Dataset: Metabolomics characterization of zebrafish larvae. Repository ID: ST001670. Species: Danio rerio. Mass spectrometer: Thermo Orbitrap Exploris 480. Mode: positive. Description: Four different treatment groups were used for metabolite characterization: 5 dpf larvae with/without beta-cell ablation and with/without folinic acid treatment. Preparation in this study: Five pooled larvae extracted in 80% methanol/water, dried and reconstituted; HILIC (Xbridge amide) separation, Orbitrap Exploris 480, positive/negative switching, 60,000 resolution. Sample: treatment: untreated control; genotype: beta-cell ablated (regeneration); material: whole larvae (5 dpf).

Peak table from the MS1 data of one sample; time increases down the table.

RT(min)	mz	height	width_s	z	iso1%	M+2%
10.81	186.058	8.1e4	61	-	-	-
10.82	77.091	2.1e5	73	-	-	-
10.84	97.040	9.9e4	180	-	-	-
10.85	74.096	2.4e5	6	-	-	-
10.87	132.102	1.1e5	183	-	-	-
10.88	200.197	5.1e5	50	-	-	-
10.88	188.176	3.3e5	42	1	12	-
10.90	72.081	2.8e5	88	-	-	-
10.91	89.107	2.6e5	107	-	-	-
10.92	95.115	2.2e5	52	-	-	-
11.08	298.187	1.3e5	17	1	13	-
11.09	74.096	2.7e5	126	-	-	-
11.10	81.045	7.5e5	53	-	-	-
11.10	80.037	1.3e5	102	-	-	-
11.14	136.062	2.3e5	112	-	-	-
11.16	252.109	1.0e5	105	-	-	-
11.16	146.980	9.3e4	107	-	-	-
11.21	144.982	1.8e5	107	1	6	-
11.24	169.170	1.6e5	18	-	-	-
11.29	194.118	2.7e5	147	-	-	-
11.61	100.112	2.0e5	170	-	-	-
11.65	152.118	2.4e5	18	1	9	-
11.87	82.053	1.1e5	104	-	-	-
11.88	81.045	7.2e5	38	-	-	-
12.03	246.206	6.1e5	104	1	14	-
12.03	264.217	1.0e5	110	-	-	-
12.07	178.123	1.1e5	82	-	-	-
12.14	146.165	1.3e5	37	1	10	-
12.16	170.129	9.7e4	113	-	-	-
12.23	140.002	7.5e5	19	-	-	-
12.27	183.061	5.7e5	59	1	12	-
12.28	167.048	2.9e5	61	-	-	-
12.28	166.051	1.9e5	64	-	-	-
12.33	142.035	3.5e5	57	-	-	-
12.33	124.024	1.6e5	60	1	13	-
12.34	160.045	8.2e4	57	-	-	-
12.40	185.059	8.0e4	53	-	-	-
12.45	199.039	2.6e5	59	1	8	-
12.49	104.992	2.3e5	122	-	-	-
12.51	184.045	2.3e5	48	1	12	-
12.51	199.001	1.1e5	58	-	-	-
12.59	180.978	1.4e5	57	-	-	-
12.61	268.999	2.2e5	52	-	-	-
12.61	300.946	1.0e5	52	1	10	-
12.63	284.972	1.9e5	52	-	-	-
12.63	202.969	1.3e5	113	-	-	-
12.65	176.023	9.5e4	49	-	-	-
12.68	218.943	8.3e4	53	-	-	-
12.72	200.023	3.9e5	45	1	9	-
12.85	114.091	1.2e5	138	-	-	-
12.91	252.109	9.5e4	22	-	-	-
12.96	195.977	1.3e5	45	-	-	-
12.96	156.042	1.1e5	147	-	-	-
12.98	158.012	5.9e5	54	-	-	-
12.98	203.086	5.4e5	147	1	21	-
12.98	186.995	1.9e5	67	-	-	-
12.98	195.123	1.4e5	142	-	-	-
12.98	155.154	1.3e5	146	-	-	-
12.98	199.999	8.6e4	56	-	-	-
12.98	174.039	8.2e4	14	-	-	-
12.98	112.051	7.7e4	147	-	-	-
12.99	176.139	2.8e5	118	-	-	-
12.99	170.081	2.8e5	37	-	-	-
12.99	179.035	1.2e5	53	-	-	-
13.56	128.904	9.6e4	96	-	-	-
13.64	130.905	8.2e4	50	-	-	-
13.95	124.087	1.5e5	3	-	-	-
14.32	128.904	9.1e4	4	-	-	-
14.53	130.905	7.8e4	25	-	-	-
14.79	128.904	9.3e4	59	-	-	-
15.45	128.904	1.1e5	12	-	-	-
15.55	131.904	1.2e5	168	-	-	-
15.55	128.904	1.1e5	3	-	-	-
15.59	130.905	8.8e4	15	-	-	-
15.61	128.904	1.1e5	8	-	-	-
15.80	128.904	1.0e5	15	-	-	-
16.14	128.904	9.1e4	36	-	-	-
